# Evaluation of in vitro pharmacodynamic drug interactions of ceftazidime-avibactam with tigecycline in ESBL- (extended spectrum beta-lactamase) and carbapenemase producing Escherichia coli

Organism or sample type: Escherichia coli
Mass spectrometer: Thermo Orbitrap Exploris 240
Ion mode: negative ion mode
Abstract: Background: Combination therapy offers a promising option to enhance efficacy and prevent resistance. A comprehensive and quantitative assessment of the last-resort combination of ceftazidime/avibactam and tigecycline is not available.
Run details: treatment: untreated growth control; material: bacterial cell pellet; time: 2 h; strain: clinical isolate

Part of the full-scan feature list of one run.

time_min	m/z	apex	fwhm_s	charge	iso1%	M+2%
8.77	121.9442	9.5e4	12	-	-	-
8.77	129.0559	7.3e4	6	-	-	-
8.78	83.0252	5.1e5	7	-	-	-
8.78	137.1047	2.2e5	10	-	-	-
8.78	244.0552	1.9e5	2	-	-	-
8.80	61.0182	2.2e6	2	-	-	-
8.80	221.0308	1.3e6	2	-	-	-
8.80	159.0777	8.1e5	3	-	-	-
8.80	352.2134	2.5e5	2	-	-	-
8.80	85.0296	1.9e5	2	-	-	-
8.80	299.0065	1.1e5	3	-	-	-
8.81	143.9916	1.1e6	4	-	-	-
8.81	403.0005	1.1e6	4	-	-	-
8.81	320.9972	5.8e5	2	-	-	-
8.81	241.0808	4.9e5	2	-	-	-
8.81	196.9945	3.1e5	4	-	-	-
8.81	65.0146	1.3e5	41	-	-	-
8.81	388.9852	1.2e5	2	-	-	-
8.81	381.0099	1.1e5	2	-	-	-
8.82	485.0033	1.0e6	4	-	-	-
8.82	61.2261	8.9e5	8	-	-	-
8.82	567.0060	6.3e5	9	-	-	-
8.82	731.0113	2.6e5	2	-	-	-
8.82	472.0040	2.4e5	3	-	-	-
8.83	116.9726	2.1e6	11	-	-	-
8.83	118.9696	7.2e5	10	-	-	-
8.83	528.9847	5.1e5	6	-	-	-
8.83	809.0215	2.8e5	4	-	-	-
8.83	198.9756	2.6e5	13	-	-	-
8.83	117.2575	2.0e5	13	-	-	-
8.84	362.9824	1.7e6	11	1	9	36
8.84	305.0136	1.2e6	8	-	-	-
8.84	387.0136	1.1e6	12	-	-	-
8.84	526.9880	1.1e6	9	-	-	-
8.84	280.9787	9.3e5	9	-	-	-
8.84	799.0463	6.9e5	12	-	-	-
8.84	79.4495	5.9e5	2	-	-	-
8.84	608.9908	5.7e5	9	-	-	-
8.84	358.9953	5.2e5	12	-	-	-
8.84	282.9758	3.5e5	11	-	-	-
8.84	605.0034	2.2e5	4	-	-	-
8.85	444.9850	1.5e6	6	-	-	-
8.85	831.0349	8.0e5	9	2	52	-
8.85	865.0284	6.5e5	10	-	-	-
8.85	96.7572	4.4e5	6	-	-	-
8.85	76.2565	4.2e5	11	-	-	-
8.85	768.0198	2.9e5	8	-	-	-
8.85	171.0277	1.7e5	3	-	-	-
8.86	756.0393	1.3e6	9	-	-	-
8.86	872.0363	7.8e5	9	-	-	-
8.86	790.0329	6.5e5	8	-	-	-
8.86	446.9821	5.7e5	5	-	-	-
8.86	447.0353	4.9e5	21	-	-	-
8.86	375.0156	3.7e5	11	-	-	-
8.86	276.9919	3.7e5	9	-	-	-
8.86	172.9581	3.6e5	15	-	-	-
8.86	390.0011	3.4e5	4	-	-	-
8.86	76.2558	2.8e5	4	-	-	-
8.86	427.0188	2.1e5	4	-	-	-
8.87	70.3380	1.5e6	11	-	-	-
8.87	783.0252	1.1e6	12	-	-	-
8.87	79.4496	6.4e5	8	-	-	-
8.87	690.9933	4.0e5	6	-	-	-
8.87	137.7594	2.1e5	10	-	-	-
8.88	879.5456	1.1e6	8	2	113	-
8.88	292.0109	8.3e5	13	-	-	-
8.88	283.0288	3.7e5	37	-	-	-
8.88	440.9984	3.6e5	12	-	-	-
8.88	117.2585	3.5e5	11	-	-	-
8.88	88.5611	2.1e5	6	-	-	-
8.89	790.5349	3.8e5	5	-	-	-
8.89	523.0010	3.7e5	12	-	-	-
8.89	749.0314	2.9e5	8	-	-	-
8.90	456.0174	1.2e6	12	-	-	-
8.90	797.5429	9.7e5	10	-	-	-
8.90	128.0048	4.9e5	19	-	-	-
8.90	96.7576	4.3e5	6	-	-	-
8.90	872.5381	4.3e5	9	-	-	-
8.90	468.8942	3.8e5	6	-	-	-
8.90	826.0194	3.2e5	9	-	-	-
8.91	756.5411	7.0e5	8	2	45	-
8.91	387.0479	5.9e5	12	-	-	-
8.91	387.1297	5.6e5	12	-	-	-
8.91	469.1668	3.2e5	12	-	-	-
8.91	155.0327	2.7e5	8	-	-	-
8.92	141.0398	1.7e6	6	-	-	-
8.92	387.0432	1.5e6	13	-	-	-
8.92	305.0949	5.8e5	12	-	-	-
8.92	551.0595	5.3e5	7	-	-	-
8.92	223.0271	4.4e5	10	-	-	-
8.92	365.0322	3.1e5	26	-	-	-
8.92	551.2072	2.2e5	9	-	-	-
8.93	374.0145	1.2e6	14	-	-	-
8.93	551.0430	1.1e6	7	-	-	-
8.93	305.0389	6.2e5	10	-	-	-
8.93	539.0215	3.6e5	12	-	-	-
8.94	305.0349	1.2e6	9	-	-	-
8.94	223.0655	2.1e5	15	-	-	-
8.94	82.0031	2.1e5	14	-	-	-
8.95	580.0588	2.3e5	6	-	-	-
